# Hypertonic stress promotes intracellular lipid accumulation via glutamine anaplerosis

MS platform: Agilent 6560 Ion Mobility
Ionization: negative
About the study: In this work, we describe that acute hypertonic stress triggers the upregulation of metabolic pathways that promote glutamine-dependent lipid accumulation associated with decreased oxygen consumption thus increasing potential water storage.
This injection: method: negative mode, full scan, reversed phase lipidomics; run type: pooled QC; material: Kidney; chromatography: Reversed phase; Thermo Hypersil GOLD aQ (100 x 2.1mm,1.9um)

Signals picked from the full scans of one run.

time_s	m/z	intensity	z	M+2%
488	282.999	8.5e3	-	-
490	286.994	1.1e4	-	-
491	296.996	8.4e3	-	-
492	329.007	9.0e3	-	-
493	560.372	1.6e4	1	-
493	297.001	9.7e3	-	-
493	525.025	8.9e3	-	-
493	245.001	8.9e3	-	-
493	270.998	7.8e3	-	-
494	337.008	8.8e3	-	-
494	295.264	8.4e3	-	-
494	263.011	8.2e3	-	-
494	262.993	7.9e3	-	-
495	399.014	9.4e3	-	-
495	230.988	9.2e3	-	-
497	303.004	9.6e3	-	-
497	283.004	9.5e3	-	-
497	347.008	7.6e3	-	-
498	305.005	8.0e3	-	-
498	293.001	7.9e3	-	-
499	218.988	8.3e3	-	-
501	915.597	1.6e4	1	-
504	273.013	1.1e4	-	-
504	465.015	1.0e4	-	-
504	267.000	7.9e3	-	-
505	582.413	1.8e4	1	-
506	425.010	8.0e3	-	-
507	495.441	1.3e4	-	-
508	273.009	1.0e4	-	-
510	244.984	8.3e3	-	-
510	549.026	8.1e3	-	-
510	170.987	8.1e3	-	-
511	369.002	9.7e3	-	-
511	165.041	7.8e3	-	-
512	294.997	8.0e3	-	-
513	336.999	9.4e3	-	-
513	587.024	8.7e3	-	-
513	266.998	8.4e3	-	-
513	369.033	7.7e3	-	-
514	305.021	9.3e3	-	-
